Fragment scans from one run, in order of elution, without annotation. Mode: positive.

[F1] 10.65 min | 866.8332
m/z 538.4901=0.031|539.4910=0.025|550.4904=0.026|551.4954=0.041|552.5089=0.054|553.5101=0.050|563.5028=0.053|564.5015=0.198|565.5143=0.499|566.5220=0.935|567.5253=0.999|577.5188=0.245|578.5222=0.867|579.5251=0.976|580.5372=0.041|581.5431=0.044|591.5314=0.230|592.5377=0.842|593.5418=1.000|594.5530=0.050|595.5577=0.056|605.5486=0.029|606.5547=0.115|607.5524=0.186|849.7823=0.058

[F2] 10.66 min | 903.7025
m/z 265.2523=0.057|266.2560=0.027|313.2736=0.023|339.2893=0.058|340.2933=0.035|551.5029=0.052|552.5067=0.078|575.5026=0.052|576.5065=0.090|577.5177=0.292|578.5208=0.397|601.5186=0.073|602.5222=0.140|603.5320=0.792|604.5359=1.000|605.5523=0.135|606.5482=0.242|629.5493=0.228|630.5524=0.389|631.5671=0.049|632.5690=0.120|868.7832=0.055|886.7933=0.332|900.9337=0.054

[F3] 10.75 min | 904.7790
m/z 265.2523=0.057|293.2833=0.021|339.2900=0.028|549.4880=0.052|577.5169=0.680|578.5217=0.022|579.5291=0.037|580.5376=0.041|581.5404=0.039|591.5347=0.026|603.5322=0.674|604.5399=0.266|605.5469=1.000|607.5438=0.023|617.5491=0.026|630.5511=0.023|631.5636=0.621|633.5813=0.054|659.5962=0.038|869.7932=0.022|887.8053=0.214|901.9450=0.055

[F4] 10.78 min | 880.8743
m/z 551.5007=0.045|552.5075=0.097|553.5093=0.090|577.5190=0.281|578.5221=0.838|579.5265=1.000|580.5372=0.784|581.5406=0.810|605.5514=0.216|606.5541=0.761|607.5570=0.898|608.5696=0.020|609.5720=0.024|863.7964=0.057|878.0096=0.031

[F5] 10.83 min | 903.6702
m/z 577.5184=0.042|578.5198=0.062|579.5324=0.025|580.5349=0.037|602.5204=0.023|603.5327=0.603|604.5361=1.000|605.5515=0.028|606.5491=0.023|629.5473=0.025|630.5503=0.074|886.7898=0.089

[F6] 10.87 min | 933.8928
m/z 577.5078=0.042|578.5161=0.074|579.5222=0.083|580.5295=0.071|581.5438=0.034|603.5309=0.093|604.5381=0.313|605.5424=0.578|606.5480=0.533|607.5560=0.355|608.5607=0.256|629.5485=0.036|630.5536=0.155|631.5601=0.411|632.5664=0.728|633.5715=1.000|634.5755=0.845|635.5888=0.036|636.5914=0.034|658.5799=0.052|659.5868=0.125|660.5912=0.137|661.6017=0.059|662.6083=0.050|898.8236=0.042|916.8315=0.257|930.8684=0.044

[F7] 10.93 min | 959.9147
m/z 318.2870=0.076|603.5284=0.108|604.5340=0.148|605.5433=0.322|606.5500=0.543|607.5560=0.754|608.5591=0.497|629.5454=0.075|630.5499=0.196|631.5555=0.398|632.5637=0.434|633.5707=0.392|634.5746=0.357|635.5817=0.154|636.5906=0.114|655.5677=0.085|656.5662=0.297|657.5729=0.711|658.5789=1.000|659.5862=0.958|660.5880=0.896|661.6063=0.124|662.6028=0.097|685.5994=0.223|686.6037=0.200|688.6230=0.090|924.8372=0.217|942.8475=0.984

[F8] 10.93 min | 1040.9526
m/z 88.1141=0.026|102.1283=0.119|709.6395=0.011|1040.9482=1.000

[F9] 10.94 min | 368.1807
m/z 82.0801=0.046|88.1128=1.000|89.1172=0.460|90.1228=0.036|96.0902=0.025|101.0646=0.026|102.1230=0.026|135.1147=0.044|136.1247=0.059|147.1142=0.031|148.1208=0.031|201.1601=0.072|273.2662=0.042|323.3181=0.183

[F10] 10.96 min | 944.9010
m/z 561.4853=0.062|563.5015=0.044|565.5175=0.033|575.5027=0.063|577.5163=0.027|589.5181=0.169|591.5346=0.184|593.5489=0.142|603.5346=0.266|605.5483=0.106|615.5340=0.044|617.5504=0.410|619.5648=0.385|629.5494=0.260|631.5652=0.368|633.5805=0.069|643.5638=0.234|645.5809=1.000|647.5959=0.088|657.5805=0.263|659.5976=0.237|671.5969=0.154|673.6108=0.170|685.6094=0.044|687.6252=0.036|909.8272=0.048|927.8356=0.231|941.8397=0.036

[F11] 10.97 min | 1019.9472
m/z 369.3498=0.349|577.5284=0.011|603.5441=0.012|605.5567=0.022|627.5406=0.022|631.5648=0.027|651.6107=0.010|655.5663=0.022|657.5916=0.012|659.5950=0.043|681.5723=0.019|683.6030=0.042|687.6136=0.011|709.5947=0.013|709.6179=0.018|711.6374=0.011|713.6241=0.011|731.6647=0.015|737.6623=0.010|737.6898=0.024|937.8207=0.164|947.8557=0.015|961.7892=0.010|961.8251=0.028|965.8622=0.022|965.9023=0.010|982.8889=0.047|1019.9506=1.000

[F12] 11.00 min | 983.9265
m/z 289.2523=0.076|339.2881=0.072|600.5047=0.060|603.5330=0.056|604.5375=0.083|605.5496=0.284|606.5526=0.434|627.5325=0.090|628.5376=0.187|630.5515=0.085|631.5634=0.107|632.5665=0.186|655.5624=0.096|656.5674=0.185|657.5790=0.061|658.5844=0.120|659.5963=0.523|660.5995=1.000|681.5782=0.140|682.5835=0.302|683.5950=0.265|684.5990=0.580|710.6150=0.099|712.6261=0.079|714.6428=0.070|948.8483=0.128|966.8559=0.814|980.7270=0.074

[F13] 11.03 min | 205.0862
m/z 57.0778=0.024|78.9544=0.021|93.0305=0.021|119.9778=0.062|121.0238=0.032|121.0305=0.097|122.9406=0.078|127.9537=0.036|128.9560=0.054|149.0221=1.000|150.9530=0.026|163.9705=0.173|169.9673=0.100|170.9665=0.113|172.0033=0.035|186.9946=0.044|187.9985=0.058|205.0870=0.061

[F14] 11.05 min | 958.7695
m/z 265.2528=0.050|321.3156=0.026|339.2900=0.045|395.3510=0.021|547.4721=0.059|549.4877=0.049|575.5026=0.330|577.5178=0.222|603.5327=0.611|605.5475=0.247|629.5511=0.083|631.5641=0.489|633.5812=0.200|657.5795=0.249|659.5946=1.000|661.2841=0.036|661.6256=0.086|685.6115=0.270|687.6268=0.401|713.6449=0.023|923.8453=0.048|941.8513=0.374|955.8176=0.074

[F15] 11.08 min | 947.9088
m/z 563.5012=0.133|564.5062=0.190|577.5168=0.035|578.5213=0.069|591.5341=0.247|592.5369=0.407|603.5349=0.098|604.5377=0.161|606.5536=0.031|619.5641=0.248|620.5691=0.455|631.5638=0.164|632.5676=0.307|634.5839=0.037|646.5847=0.073|647.5965=0.511|648.5995=1.000|659.5958=0.240|660.6001=0.528|662.6138=0.031|673.6093=0.064|674.6157=0.157|675.6292=0.038|676.6298=0.099|687.6268=0.065|688.6312=0.176|930.8551=0.126|944.8503=0.037

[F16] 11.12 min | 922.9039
m/z 565.5125=0.137|566.5218=0.102|578.5208=0.141|579.5258=0.157|591.5342=0.108|592.5341=0.454|593.5438=0.443|594.5551=0.146|595.5588=0.175|605.5466=0.133|606.5510=0.475|607.5558=0.574|609.5732=0.105|619.5656=0.213|620.5664=0.628|621.5723=1.000|622.5841=0.818|623.5862=0.940|633.5820=0.155|634.5817=0.500|635.5875=0.589|647.5945=0.107|648.6008=0.448|649.6038=0.590|651.6214=0.130|662.6136=0.136|663.6192=0.225|677.6318=0.113

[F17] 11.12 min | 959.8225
m/z 548.4751=0.074|575.5027=0.157|576.5062=0.219|578.5215=0.063|602.5203=0.063|603.5342=0.220|604.5370=0.488|606.5515=0.096|608.5694=0.075|629.5489=0.081|630.5522=0.171|631.5658=0.192|632.5683=0.354|633.5805=0.132|634.5840=0.251|657.5807=0.095|658.5837=0.201|659.5961=0.582|660.5988=1.000|661.6129=0.136|662.6154=0.293|685.6098=0.084|686.6159=0.202|687.6281=0.190|688.6304=0.453|690.6437=0.060|716.6615=0.066|942.8547=0.287

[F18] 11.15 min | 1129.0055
m/z 313.2735=0.006|339.2838=0.008|547.4714=0.067|549.4880=0.047|573.4863=0.113|575.4995=0.179|577.5137=0.167|589.5156=0.006|599.5095=0.009|601.5182=0.055|603.5323=0.143|605.5502=0.012|811.7167=0.018|827.6877=0.005|829.7223=0.186|831.7220=0.006|837.7426=0.006|846.7632=0.005|855.7251=0.081|855.7574=0.052|857.7553=0.027|857.7856=0.007|872.7606=0.006|883.7667=0.011|1043.9139=0.008|1065.8463=0.007|1111.9911=0.036|1129.0072=1.000

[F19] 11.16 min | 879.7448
m/z 551.4960=0.062|552.5075=0.087|575.4941=0.058|577.5162=0.544|578.5203=0.965|579.5269=0.805|580.5327=1.000|597.4869=0.053|604.5434=0.087|605.5456=0.514|606.5527=0.901|625.5158=0.040|862.7930=0.063

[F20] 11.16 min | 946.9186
m/z 535.4711=0.076|547.4698=0.031|549.4859=0.126|561.4861=0.066|563.5023=0.270|575.5024=0.118|577.5183=0.153|589.5179=0.095|591.5333=0.206|603.5326=0.213|605.5490=0.080|617.5473=0.127|619.5635=0.227|621.5753=0.046|631.5654=0.157|633.5797=0.171|645.5798=0.164|647.5958=1.000|649.6110=0.031|659.5947=0.259|661.6116=0.295|673.6121=0.340|675.6264=0.441|687.6267=0.185|689.6375=0.044|701.6408=0.067|929.8495=0.102|943.8543=0.030

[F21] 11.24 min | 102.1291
m/z 57.0720=0.026|58.0670=0.106|60.0472=0.507|60.0838=0.302|72.0834=0.018|74.0988=0.074|84.0815=0.015|102.1285=1.000

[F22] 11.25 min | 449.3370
m/z 59.0620=0.447|88.1126=0.018|102.1298=0.028|149.0244=0.011|279.1497=0.015|366.1516=0.012|449.3365=1.000

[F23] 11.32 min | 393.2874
m/z 57.0730=0.040|71.0873=0.043|72.0902=0.025|113.1314=0.023|121.0267=0.024|149.0237=1.000|150.0271=0.853|151.0283=0.474|167.0337=0.108|168.0385=0.124|169.0406=0.126|255.9146=0.023|263.1565=0.076|280.1600=0.111|281.1682=0.095|287.8949=0.055|297.9216=0.031|332.9498=0.026|357.9389=0.021|393.2906=0.673

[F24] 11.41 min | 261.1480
m/z 98.9784=1.000|99.9818=0.407|140.0029=0.385|142.0303=0.436|219.1229=0.361|226.1206=0.367|226.1545=0.979|244.1246=0.508

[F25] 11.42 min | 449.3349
m/z 59.0632=0.647|88.1111=0.017|102.1278=0.014|432.3553=0.019|449.3396=1.000

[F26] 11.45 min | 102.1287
m/z 57.0724=0.023|58.0679=0.119|60.0471=0.704|60.0839=0.306|72.0825=0.023|74.0980=0.070|102.1281=1.000

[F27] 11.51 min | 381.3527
m/z 60.0831=0.039|102.1283=1.000|103.1314=0.408|299.2733=0.031|311.2754=0.022|381.3500=0.155

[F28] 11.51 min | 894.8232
m/z 201.1626=0.012|257.2265=0.013|367.3340=0.044|369.3509=0.052|509.4494=0.012|595.5428=0.537|621.5549=0.384|623.5748=0.492|649.5884=0.505|877.8031=0.016|894.8227=1.000

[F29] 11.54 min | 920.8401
m/z 367.3349=0.036|369.3498=0.053|595.5435=0.025|621.5588=1.000|623.5731=0.147|647.5750=0.048|649.5878=0.456|675.6063=0.023|920.8381=0.879

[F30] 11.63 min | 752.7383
m/z 161.1325=0.024|368.3368=0.022|369.3503=0.475|370.3550=1.000|371.3580=0.562|735.6949=0.078

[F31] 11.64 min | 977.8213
m/z 563.5007=0.134|564.5046=0.198|565.5166=0.050|566.5203=0.065|577.5176=0.286|578.5215=0.385|591.5324=0.266|592.5366=0.384|605.5518=0.034|606.5505=0.060|650.6083=0.034|664.6341=0.040|675.6276=0.057|676.6260=0.151|677.6434=0.427|678.6460=1.000|689.6389=0.237|690.6450=0.553|692.6606=0.049|703.6558=0.267|704.6604=0.656|705.6725=0.032|706.6787=0.079|717.6733=0.052|718.6719=0.182|960.8985=0.037|974.7971=0.038

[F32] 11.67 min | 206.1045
m/z 88.1113=0.123|93.0362=0.072|104.9898=0.077|105.9668=0.096|119.0290=0.061|119.9776=0.082|121.0327=0.041|122.0324=0.062|128.9566=0.064|129.9543=0.021|146.0726=0.023|149.0216=0.423|150.0235=1.000|163.1238=0.072|163.9695=0.096|171.0670=0.024|171.0950=0.037|171.1112=0.073|171.9633=0.147|173.0052=0.074|187.9986=0.269|189.1138=0.231|191.1358=0.077

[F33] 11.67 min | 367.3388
m/z 88.1136=1.000|89.1167=0.357|322.3151=0.021|367.3366=0.246

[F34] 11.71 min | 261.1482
m/z 98.9754=1.000|99.9776=0.217|140.0050=0.450|141.0035=0.258|159.0225=0.137|159.9904=0.137|160.0343=0.275|178.0574=0.217|201.0226=0.231|201.0506=0.231|201.0696=0.308|219.1248=0.080|242.9758=0.254

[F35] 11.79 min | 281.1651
m/z 121.0281=0.038|122.0314=0.041|123.0333=0.022|149.0228=0.582|150.0266=0.763|151.0284=1.000|205.0864=0.024|206.0899=0.059|207.0918=0.175|281.1641=0.272

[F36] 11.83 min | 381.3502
m/z 60.0837=0.036|95.0851=0.027|102.1283=1.000|103.1309=0.469|109.1027=0.033|119.0846=0.024|121.1000=0.026|133.1006=0.023|135.1148=0.029|147.1168=0.021|149.0258=0.029|189.1610=0.025|191.1770=0.033|203.1801=0.038|215.1791=0.027|217.1955=0.023|229.1929=0.040|271.2433=0.022|280.1666=0.025|299.2717=0.125|311.2743=0.085|381.3518=0.791

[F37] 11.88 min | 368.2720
m/z 88.1131=1.000|89.1158=0.576|90.1180=0.084|159.1133=0.039|189.1591=0.026|197.1001=0.021|199.9653=0.064|215.1844=0.028|216.1794=0.022|308.1547=0.020|323.3100=0.055|333.2693=0.070

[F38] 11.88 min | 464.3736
m/z 57.0731=0.025|74.0980=1.000|88.1141=0.073|102.1261=0.033|207.0413=0.024|321.1085=0.059|343.0132=0.289|429.1000=0.085|431.0858=0.116|447.1163=0.070

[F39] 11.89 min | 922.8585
m/z 367.3360=0.038|369.3526=0.037|621.5566=0.095|623.5722=1.000|649.5889=0.654|651.6043=0.023|922.8524=0.938

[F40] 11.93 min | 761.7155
m/z 161.1331=0.007|184.0719=0.251|185.0763=0.033|259.2441=0.010|287.2791=0.010|301.2864=0.011|367.3389=0.055|369.3512=0.136|375.3709=0.008|473.4419=0.049|485.4316=0.008|541.5101=0.009|595.5428=0.013|761.7156=1.000

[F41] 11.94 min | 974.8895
m/z 365.3189=0.019|367.3347=0.019|369.3522=0.058|589.5186=0.009|621.5516=0.014|623.5731=0.128|647.5757=0.054|649.5916=0.183|651.6087=0.081|673.5951=0.011|675.6059=0.375|701.6253=0.154|957.8457=0.010|957.8901=0.013|974.8877=1.000

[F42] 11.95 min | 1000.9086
m/z 621.5616=0.031|623.5758=0.066|649.5896=0.232|673.5924=0.024|675.6077=0.034|677.6176=0.045|701.6199=0.678|1000.9042=1.000

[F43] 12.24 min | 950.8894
m/z 367.3346=0.032|369.3508=0.030|621.5621=0.015|623.5742=0.189|627.5324=0.035|649.5917=0.711|651.6072=0.666|677.6215=0.051|950.8854=1.000

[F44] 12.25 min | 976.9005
m/z 367.3290=0.012|369.3494=0.013|595.5463=0.012|621.5579=0.080|623.5779=0.072|649.5877=0.476|651.6077=0.089|675.6064=0.096|677.6226=0.167|703.6413=0.026|959.8409=0.011|976.9010=1.000

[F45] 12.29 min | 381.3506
m/z 60.0837=0.034|102.1282=1.000|103.1312=0.388|191.1796=0.023|299.2736=0.071|311.2740=0.042|381.3516=0.450

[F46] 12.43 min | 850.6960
m/z 549.4894=0.073|550.4915=0.084|551.5012=0.647|576.5046=0.045|577.5162=1.000|578.5190=0.048|579.5289=0.099|604.5399=0.023|605.5450=0.059|815.6596=0.037|850.6975=0.195

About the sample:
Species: Homo sapiens
Study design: Lipidomics of HuH-7_Lok liver cell lines with stable overexpression or shRNA knockdown of NAFLD-associated genes such as PNPLA3, GCKR, PPP1R3B and TM6SF2. All cells were loaded with oleate-BSA before collection. The design compares modified lines with vector or non-targeting controls.
Strain: HuH-7_Lok
Dose: 200 µM oleate for 24 h
Medium: delipidated serum DMEM
Genotype: vector control
Treatment: BSA-oleate
Material: HuH-7_Lok liver cell line cells
Title: Metabolomics Workbench ST000679 - GNPS - Functional genomics study on Non Alcoholic fatty liver disease (NAFLD) - part II
Accession: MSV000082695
